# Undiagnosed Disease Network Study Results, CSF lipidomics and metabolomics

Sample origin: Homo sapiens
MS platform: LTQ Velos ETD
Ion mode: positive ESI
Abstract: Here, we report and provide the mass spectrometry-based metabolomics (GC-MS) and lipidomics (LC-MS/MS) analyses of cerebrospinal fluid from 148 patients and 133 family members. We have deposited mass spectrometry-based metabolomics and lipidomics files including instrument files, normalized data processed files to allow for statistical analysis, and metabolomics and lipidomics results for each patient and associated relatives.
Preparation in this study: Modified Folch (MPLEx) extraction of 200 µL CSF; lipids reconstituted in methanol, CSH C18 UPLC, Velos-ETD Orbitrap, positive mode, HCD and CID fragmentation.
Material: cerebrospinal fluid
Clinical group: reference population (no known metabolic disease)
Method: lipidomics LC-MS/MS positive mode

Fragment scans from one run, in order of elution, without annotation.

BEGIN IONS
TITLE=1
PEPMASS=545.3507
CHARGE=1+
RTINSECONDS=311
299.884 10
322.402 8
463.739 4
485.246 10
489.153 22
527.565 10
528.363 6
536.331 100
537.057 37
539.338 6
END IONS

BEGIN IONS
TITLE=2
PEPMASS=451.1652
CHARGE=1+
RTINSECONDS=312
331.155 3
377.187 1
387.176 33
395.073 100
395.675 3
433.163 30
451.163 5
END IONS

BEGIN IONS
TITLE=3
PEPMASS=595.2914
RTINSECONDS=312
233.888 1
297.870 1
409.115 2
425.113 10
425.956 1
470.041 1
481.176 100
508.332 1
532.645 1
539.229 30
END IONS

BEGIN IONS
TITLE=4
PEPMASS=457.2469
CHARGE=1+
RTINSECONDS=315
156.131 80
325.135 18
327.090 17
369.292 22
397.175 60
399.312 24
413.253 28
421.393 20
439.288 100
440.308 27
END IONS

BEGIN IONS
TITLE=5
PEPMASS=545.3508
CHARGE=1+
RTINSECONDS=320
236.954 22
278.294 22
418.777 21
485.367 23
487.246 26
489.164 100
527.300 25
528.277 42
536.550 34
537.209 21
END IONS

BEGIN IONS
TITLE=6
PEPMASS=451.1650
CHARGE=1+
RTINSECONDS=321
177.081 1
257.258 2
283.191 2
301.337 1
331.162 1
387.196 15
391.106 1
395.084 100
433.189 14
442.805 2
END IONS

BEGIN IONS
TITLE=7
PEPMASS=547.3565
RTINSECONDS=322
459.426 8
487.281 59
488.305 18
489.225 16
499.284 21
511.247 10
529.290 100
530.407 99
538.182 13
541.031 27
END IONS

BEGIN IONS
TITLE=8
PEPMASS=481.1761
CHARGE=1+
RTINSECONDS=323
165.032 7
181.026 5
195.042 46
245.095 3
283.110 4
313.121 11
369.051 11
369.184 9
425.114 100
481.176 29
END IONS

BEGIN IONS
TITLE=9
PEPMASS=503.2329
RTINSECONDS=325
217.089 12
297.111 1
353.223 9
371.298 1
391.166 1
447.165 100
447.868 4
485.310 2
486.406 2
END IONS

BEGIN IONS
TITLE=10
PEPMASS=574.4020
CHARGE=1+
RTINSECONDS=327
497.366 22
514.133 12
515.165 15
519.229 15
527.151 13
539.255 36
556.317 61
557.383 96
565.258 100
566.119 34
END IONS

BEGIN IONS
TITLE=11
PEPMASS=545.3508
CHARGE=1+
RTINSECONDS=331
311.033 49
389.228 32
415.157 63
469.268 51
485.271 48
503.199 39
513.453 43
527.329 89
536.515 100
539.357 40
END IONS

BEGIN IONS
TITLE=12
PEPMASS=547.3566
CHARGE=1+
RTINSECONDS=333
469.992 8
475.262 14
487.173 68
488.323 13
489.311 11
515.304 6
529.312 100
530.340 74
538.152 68
538.844 10
END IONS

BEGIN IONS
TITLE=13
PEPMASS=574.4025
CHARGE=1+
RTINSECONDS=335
481.041 8
487.521 12
497.357 30
511.117 10
514.359 15
517.107 8
539.320 37
556.410 69
557.378 100
565.669 14
END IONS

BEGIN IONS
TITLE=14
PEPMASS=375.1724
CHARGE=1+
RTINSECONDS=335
263.048 47
319.110 100
375.173 61
END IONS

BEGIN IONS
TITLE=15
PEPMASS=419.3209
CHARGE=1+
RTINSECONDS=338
133.084 4
162.111 22
163.117 44
190.084 6
191.090 91
192.096 100
208.117 4
209.123 65
372.311 4
373.316 8
END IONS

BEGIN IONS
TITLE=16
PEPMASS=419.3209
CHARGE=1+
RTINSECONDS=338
162.119 3
163.089 5
191.110 14
192.082 12
208.214 11
209.111 100
372.301 7
373.293 10
400.322 17
401.303 26
END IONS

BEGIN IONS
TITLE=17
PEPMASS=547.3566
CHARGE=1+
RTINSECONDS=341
475.453 20
487.265 39
488.386 9
489.319 5
512.392 4
528.646 5
529.371 35
530.353 28
538.201 100
538.930 31
END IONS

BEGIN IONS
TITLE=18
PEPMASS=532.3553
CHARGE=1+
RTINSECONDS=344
319.110 4
375.173 100
431.236 81
487.299 31
END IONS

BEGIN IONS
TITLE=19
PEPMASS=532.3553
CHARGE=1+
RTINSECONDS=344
375.259 1
431.226 21
487.278 100
488.044 2
515.362 3
END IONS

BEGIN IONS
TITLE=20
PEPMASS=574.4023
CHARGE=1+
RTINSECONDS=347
416.318 8
451.446 4
452.432 5
497.353 9
505.005 4
514.355 5
539.208 7
555.255 5
556.399 100
557.426 77
END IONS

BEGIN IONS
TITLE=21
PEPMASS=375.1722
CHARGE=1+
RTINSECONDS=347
263.048 47
319.110 100
375.173 61
END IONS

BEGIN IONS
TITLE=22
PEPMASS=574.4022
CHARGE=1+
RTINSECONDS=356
382.769 43
473.107 47
481.353 39
487.401 87
488.289 32
497.385 77
516.500 34
539.292 35
556.422 68
557.331 100
END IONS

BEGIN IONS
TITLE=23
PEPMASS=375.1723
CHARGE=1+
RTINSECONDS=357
263.048 47
319.110 100
375.173 60
END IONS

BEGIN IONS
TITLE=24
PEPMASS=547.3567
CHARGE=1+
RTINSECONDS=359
432.027 4
473.251 4
487.273 100
488.403 25
489.314 7
529.333 37
530.436 43
538.243 36
538.873 9
539.481 4
END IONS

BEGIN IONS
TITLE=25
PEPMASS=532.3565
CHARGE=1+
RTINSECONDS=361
375.126 2
431.180 23
487.232 100
488.140 1
514.673 4
515.356 54
END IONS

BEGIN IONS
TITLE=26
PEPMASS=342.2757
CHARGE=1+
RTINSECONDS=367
86.109 12
90.109 2
114.070 1
132.067 100
296.257 38
324.262 76
325.169 2
END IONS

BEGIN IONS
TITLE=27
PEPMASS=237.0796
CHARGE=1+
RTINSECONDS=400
104.107 25
162.994 9
175.137 8
177.136 19
179.170 24
181.159 7
191.105 13
195.110 12
201.172 7
219.166 100
END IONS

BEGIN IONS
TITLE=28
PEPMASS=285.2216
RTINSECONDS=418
135.091 29
161.106 20
215.106 20
225.189 23
227.272 20
229.152 41
243.154 100
253.272 19
257.215 56
267.227 98
END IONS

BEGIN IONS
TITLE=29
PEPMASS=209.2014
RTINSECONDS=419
121.079 11
139.103 20
149.026 36
151.141 11
152.155 10
153.143 9
163.164 10
166.988 33
182.191 31
191.128 100
END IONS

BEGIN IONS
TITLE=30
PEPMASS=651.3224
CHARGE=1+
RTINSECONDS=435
184.095 1
203.087 3
219.095 41
590.128 2
591.270 3
593.314 4
595.219 100
607.385 2
633.278 5
651.331 26
END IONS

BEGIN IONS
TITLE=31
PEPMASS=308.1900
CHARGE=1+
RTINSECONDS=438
129.144 12
168.164 6
171.136 16
176.121 24
218.246 17
267.219 100
272.288 9
285.114 18
289.201 5
290.244 65
END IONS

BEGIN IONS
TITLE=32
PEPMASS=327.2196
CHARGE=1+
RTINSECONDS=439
267.172 100
268.156 11
269.197 1
285.111 12
286.159 2
309.203 4
327.224 18
END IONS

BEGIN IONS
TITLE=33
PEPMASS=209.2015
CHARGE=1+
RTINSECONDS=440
100.105 10
139.148 12
149.073 33
151.121 13
153.185 10
163.151 13
167.078 25
182.162 32
191.070 100
192.154 12
END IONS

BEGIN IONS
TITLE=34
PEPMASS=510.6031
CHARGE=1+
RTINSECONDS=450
133.084 6
134.091 4
162.111 9
163.117 51
164.123 31
191.090 40
192.096 100
193.102 35
209.123 3
210.129 72
END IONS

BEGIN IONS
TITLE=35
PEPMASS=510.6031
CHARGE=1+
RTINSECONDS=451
162.105 4
163.106 14
164.199 3
191.108 18
192.077 36
193.119 14
210.125 100
211.083 7
491.665 41
493.414 7
END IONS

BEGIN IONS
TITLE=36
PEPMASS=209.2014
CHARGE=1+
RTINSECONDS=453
100.127 14
139.158 22
149.068 46
152.155 15
153.147 14
163.181 11
167.168 47
182.181 37
191.066 100
192.167 25
END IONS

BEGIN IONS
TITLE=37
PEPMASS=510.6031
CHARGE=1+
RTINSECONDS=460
133.084 6
134.091 4
162.111 9
163.117 50
164.123 31
191.090 40
192.096 100
193.102 36
210.129 74
255.232 3
END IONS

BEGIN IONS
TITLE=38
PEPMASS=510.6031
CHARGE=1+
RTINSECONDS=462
162.157 4
163.127 13
164.095 3
191.115 17
192.090 35
193.094 13
209.203 5
210.089 100
211.094 5
493.409 9
END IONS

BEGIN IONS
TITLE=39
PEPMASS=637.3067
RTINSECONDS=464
526.040 13
527.321 16
528.805 2
581.261 56
582.046 100
END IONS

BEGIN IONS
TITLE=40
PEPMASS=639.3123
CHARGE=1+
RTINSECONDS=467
337.025 3
338.028 3
393.087 5
394.090 8
395.092 7
526.185 15
527.187 31
582.248 27
583.250 100
639.313 15
END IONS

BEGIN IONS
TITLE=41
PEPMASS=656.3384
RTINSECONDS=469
147.174 1
371.124 1
478.198 3
506.284 2
544.208 2
599.389 1
600.311 13
638.334 3
639.317 100
END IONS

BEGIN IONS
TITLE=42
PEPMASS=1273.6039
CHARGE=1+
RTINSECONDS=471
254.280 3
256.064 3
337.025 6
393.089 13
410.937 3
469.108 5
525.179 35
572.483 3
581.244 100
637.308 19
END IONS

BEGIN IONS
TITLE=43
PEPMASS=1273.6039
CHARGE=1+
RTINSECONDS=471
469.112 2
525.128 12
581.214 35
637.262 100
637.973 2
END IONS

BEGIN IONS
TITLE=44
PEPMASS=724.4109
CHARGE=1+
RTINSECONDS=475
384.454 27
592.503 27
637.305 27
638.391 26
659.340 31
666.540 29
686.169 25
690.672 44
706.637 100
707.634 42
END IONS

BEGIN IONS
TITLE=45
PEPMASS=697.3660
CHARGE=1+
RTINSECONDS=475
573.232 2
626.034 6
637.311 100
638.290 11
639.040 2
641.393 2
659.333 43
660.269 10
667.528 2
688.562 20
END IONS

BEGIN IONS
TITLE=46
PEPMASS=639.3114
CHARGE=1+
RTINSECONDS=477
338.028 4
393.088 4
394.091 8
395.092 6
471.123 3
526.184 13
527.187 31
582.248 23
583.250 100
639.314 15
END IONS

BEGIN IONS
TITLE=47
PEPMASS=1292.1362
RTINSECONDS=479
655.307 25
659.330 12
902.418 16
931.808 20
971.758 77
974.555 100
1230.968 21
1232.302 23
1232.973 26
1241.054 30
END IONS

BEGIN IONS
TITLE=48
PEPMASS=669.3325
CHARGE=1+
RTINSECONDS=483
181.027 17
245.095 7
283.110 11
313.121 29
369.184 100
383.200 4
501.146 4
557.208 54
613.271 96
669.334 45
END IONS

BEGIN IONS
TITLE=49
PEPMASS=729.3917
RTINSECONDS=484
369.182 9
370.187 9
558.207 4
613.265 11
614.274 39
615.276 22
669.331 16
670.336 100
671.340 57
729.396 15
END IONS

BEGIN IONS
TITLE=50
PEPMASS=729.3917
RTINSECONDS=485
669.458 21
670.370 100
671.334 22
END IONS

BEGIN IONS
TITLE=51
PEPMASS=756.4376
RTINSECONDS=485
133.086 8
175.940 4
184.229 3
278.826 3
369.185 9
557.199 7
581.231 4
613.270 49
669.334 100
756.436 21
END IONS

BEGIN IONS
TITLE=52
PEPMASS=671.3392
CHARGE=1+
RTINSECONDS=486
181.027 33
313.121 31
369.184 73
370.187 100
371.190 38
558.212 57
559.214 39
614.274 86
615.277 68
671.340 32
END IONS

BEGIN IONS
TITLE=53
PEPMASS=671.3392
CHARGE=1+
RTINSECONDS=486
369.251 4
370.228 5
371.219 1
557.273 1
558.276 5
559.255 2
613.684 20
614.426 100
615.250 28
671.343 5
END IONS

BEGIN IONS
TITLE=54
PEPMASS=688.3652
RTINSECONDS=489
116.116 15
150.191 16
175.154 15
184.074 100
273.944 17
319.320 17
376.826 16
557.176 24
574.778 19
613.262 26
END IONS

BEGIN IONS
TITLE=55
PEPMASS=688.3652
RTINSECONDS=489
184.218 1
469.393 1
610.889 1
645.342 1
653.469 1
670.725 9
671.410 100
672.271 1
END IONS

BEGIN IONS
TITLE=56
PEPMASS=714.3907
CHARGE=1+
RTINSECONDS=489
181.027 5
245.095 3
283.110 5
313.121 13
339.173 2
369.184 58
383.199 2
557.208 34
613.271 100
669.334 87
END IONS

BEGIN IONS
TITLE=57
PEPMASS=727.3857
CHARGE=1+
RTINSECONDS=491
98.129 5
211.253 5
283.108 6
313.121 7
316.243 5
369.184 33
557.203 15
613.270 73
669.334 100
727.376 6
END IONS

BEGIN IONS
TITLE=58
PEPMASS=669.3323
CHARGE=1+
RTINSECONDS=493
181.027 17
245.095 7
283.110 11
313.121 29
369.184 100
383.200 4
501.146 4
557.208 55
613.271 98
669.334 46
END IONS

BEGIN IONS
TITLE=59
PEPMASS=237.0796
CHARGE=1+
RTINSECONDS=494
104.123 5
111.111 3
137.165 6
151.041 5
163.151 4
179.126 6
191.188 4
195.145 4
201.107 3
219.236 100
END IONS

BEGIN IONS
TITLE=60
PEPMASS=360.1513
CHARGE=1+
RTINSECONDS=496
220.269 3
237.175 3
287.199 6
311.143 47
312.237 6
319.344 3
325.319 3
328.227 5
341.401 3
343.061 100
END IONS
